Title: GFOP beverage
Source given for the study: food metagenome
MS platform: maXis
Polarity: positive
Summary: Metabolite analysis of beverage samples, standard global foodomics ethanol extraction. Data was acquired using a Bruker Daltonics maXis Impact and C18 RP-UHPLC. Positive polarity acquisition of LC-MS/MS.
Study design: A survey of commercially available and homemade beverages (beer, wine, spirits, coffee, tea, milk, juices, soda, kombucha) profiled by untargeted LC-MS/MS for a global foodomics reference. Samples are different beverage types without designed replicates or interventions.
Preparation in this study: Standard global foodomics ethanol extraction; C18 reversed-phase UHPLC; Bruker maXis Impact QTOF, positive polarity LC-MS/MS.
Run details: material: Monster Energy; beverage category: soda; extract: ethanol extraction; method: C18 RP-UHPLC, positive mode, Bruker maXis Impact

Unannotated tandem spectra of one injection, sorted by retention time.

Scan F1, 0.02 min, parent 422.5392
112.9906,28; 131.0026,100; 149.0122,71; 167.0233,46; 351.9649,29.

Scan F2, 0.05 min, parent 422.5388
98.9803,20; 131.0011,100; 149.0098,68; 167.0244,40; 298.6806,21.

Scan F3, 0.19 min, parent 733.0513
115.0366,7; 131.0039,18; 149.0123,30; 167.0275,9; 377.0168,46; 602.0236,11; 622.0291,100; 623.0347,13; 644.0118,81; 645.0093,10.

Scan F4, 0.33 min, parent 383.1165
111.0088,14; 127.0417,6; 129.0181,100; 130.0200,5; 139.0023,72; 147.0288,41; 157.0133,42; 158.0173,7; 175.0250,50; 193.0361,13; 203.0530,87.

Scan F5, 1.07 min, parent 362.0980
97.0291,3; 127.0386,7; 140.0246,4; 145.0500,9; 155.0298,5; 158.9983,4; 163.0566,4; 170.0332,5; 177.0058,7; 185.0433,14; 189.0015,4; 191.0397,4; 200.0449,5; 201.0075,4; 203.0200,4; 203.0532,100; 219.0166,6; 261.0255,5; 279.0416,7.

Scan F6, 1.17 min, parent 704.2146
145.0502,10; 163.0597,4; 185.0437,6; 200.0479,6; 203.0519,8; 272.0548,2; 281.0715,20; 362.1002,19; 365.1071,100; 366.1081,12; 441.0930,4.

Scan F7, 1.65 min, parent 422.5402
131.0011,79; 149.0123,100; 167.0223,23; 393.9821,17; 413.9709,25.

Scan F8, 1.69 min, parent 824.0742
203.0532,100; 204.0587,9; 365.1118,10; 506.0876,5; 644.0089,100; 645.0128,12.

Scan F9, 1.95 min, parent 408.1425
144.0366,6; 149.0840,5; 153.0424,10; 166.0455,17; 175.0503,7; 194.0787,8; 195.0578,7; 195.0885,18; 196.0467,5; 204.0629,24; 210.0758,8; 214.0592,3; 217.0699,100; 223.0683,15; 232.0733,82; 235.0796,24; 241.0770,82; 251.0452,4; 269.0582,9; 273.0503,8; 287.0679,11; 320.1076,31.

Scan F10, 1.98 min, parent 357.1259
112.9911,2; 131.0018,19; 138.0661,13; 149.0121,22; 167.0235,10; 195.0881,100; 196.0916,11; 325.0830,3; 343.0907,4.

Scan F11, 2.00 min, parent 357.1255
98.9756,2; 112.9922,3; 131.0021,17; 138.0660,10; 149.0121,17; 167.0226,8; 195.0880,100; 196.0905,9; 232.0713,2; 325.0822,2; 343.0923,4.

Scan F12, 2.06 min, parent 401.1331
98.9780,5; 116.9852,4; 138.0661,13; 151.0991,8; 158.0557,7; 159.0014,4; 187.0700,6; 193.0824,7; 195.0535,4; 195.0883,100; 196.0734,7; 196.0909,11; 202.1062,7; 209.0623,4; 224.0834,6; 235.0721,3; 271.0848,6; 311.0677,12; 312.0672,4; 312.1188,19; 313.1189,9; 329.0801,7.

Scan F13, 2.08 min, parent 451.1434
131.0021,26; 138.0668,7; 149.0135,30; 167.0235,9; 181.0561,5; 195.0880,100; 196.0890,7; 232.0714,25; 237.0565,5; 239.0510,6; 241.0781,20; 255.0679,40; 257.0621,54; 258.0658,5; 260.0860,6; 273.0776,15; 275.0747,48; 276.0786,5; 320.1084,14; 325.0856,5; 343.0926,9; 451.1397,7.

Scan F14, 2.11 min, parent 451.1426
131.0030,14; 138.0663,9; 149.0137,20; 167.0229,9; 195.0877,100; 196.0884,7; 200.0440,7; 232.0714,25; 237.0579,5; 239.0518,5; 241.0775,30; 255.0667,37; 256.0670,6; 257.0635,49; 258.0652,7; 273.0779,20; 275.0730,42; 276.0749,6; 320.1045,18; 325.0845,5; 343.0930,8; 451.1438,7.

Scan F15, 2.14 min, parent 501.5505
144.0358,2; 166.0465,2; 194.0813,4; 195.0573,2; 195.0885,22; 196.0932,4; 204.0634,7; 210.0780,6; 223.0690,9; 232.0730,97; 241.0776,87; 242.0788,3; 269.0520,2; 273.0490,2; 287.0672,5; 299.0940,2; 311.0612,5; 311.1018,7; 320.1075,100; 321.1079,5; 329.1128,2.

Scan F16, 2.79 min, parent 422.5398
112.9908,24; 131.0036,90; 149.0107,100; 167.0219,71; 393.9757,22.

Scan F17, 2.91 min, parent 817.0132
163.0143,2; 221.0188,9; 223.0152,2; 238.9846,8; 240.9833,4; 419.0043,100; 420.0074,12; 421.0012,89; 422.0028,11; 422.9993,20; 424.0028,2.

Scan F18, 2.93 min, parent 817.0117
221.0187,8; 223.0169,3; 238.9848,8; 240.9824,5; 318.0011,2; 416.9929,2; 419.0041,100; 420.0068,13; 421.0017,80; 422.0036,11; 422.9991,20; 424.0001,3.

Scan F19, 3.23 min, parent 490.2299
123.1159,5; 147.0454,7; 236.0790,6; 276.1086,100; 277.1136,13; 331.0805,39; 332.0835,7; 490.2289,13.

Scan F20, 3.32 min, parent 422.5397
131.0016,100; 149.0121,89; 167.0226,69; 317.4978,41.

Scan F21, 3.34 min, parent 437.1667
229.0736,6; 232.1048,7; 257.0657,13; 271.0841,43; 272.0882,28; 273.0971,9; 303.1092,100; 304.1093,22; 419.1538,10; 420.1594,4; 437.1659,74.

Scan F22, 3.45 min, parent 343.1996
81.0715,5; 99.0452,7; 101.0251,5; 123.1182,22; 143.0952,8; 145.0490,55; 149.0113,5; 162.0745,5; 202.1077,100; 203.1115,10; 228.0797,7; 228.1206,9; 244.1076,8; 315.1074,18; 324.2165,8.

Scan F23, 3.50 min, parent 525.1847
139.0393,5; 140.0450,6; 149.0145,4; 155.0710,11; 167.0392,4; 181.0497,82; 199.0602,19; 200.0665,4; 243.0574,4; 243.0887,45; 244.0943,10; 319.0496,4; 331.0834,16; 378.1546,100; 379.1556,31.

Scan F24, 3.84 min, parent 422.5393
98.9753,24; 112.9911,18; 131.0009,100; 149.0127,98; 167.0217,25; 219.0158,18.

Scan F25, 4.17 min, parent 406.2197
149.0147,10; 149.0573,9; 164.9849,8; 177.1118,10; 195.0902,10; 206.1181,9; 403.7137,10; 406.2179,100.

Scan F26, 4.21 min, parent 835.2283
147.0446,100; 148.0480,15; 155.0686,4; 165.0561,5; 167.0345,3; 181.0500,43; 182.0553,6; 199.0608,12; 291.0862,10; 309.0950,16; 310.1016,2; 331.0840,8; 332.0865,3; 343.1028,2; 347.0799,2; 493.1314,3; 833.4706,82.

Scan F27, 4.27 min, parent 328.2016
81.0692,27; 123.1154,35; 131.0005,38; 145.0489,100; 184.0886,36; 202.1046,88; 203.1073,30; 216.1237,55.

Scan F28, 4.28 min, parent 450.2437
89.0617,3; 131.0043,2; 133.0857,3; 202.1069,3; 218.0998,2; 233.0708,3; 251.0787,3; 447.2361,10; 447.7415,10; 448.2358,3; 450.2453,100.

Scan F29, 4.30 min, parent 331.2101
131.0014,6; 145.0500,5; 149.0145,5; 159.0921,5; 202.1068,7; 329.1951,11; 331.2097,100.

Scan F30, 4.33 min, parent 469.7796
89.0603,100; 131.0052,35; 133.0876,82; 144.0742,49; 167.0238,55; 177.1140,53; 178.1191,34; 221.1405,36; 251.0778,34.
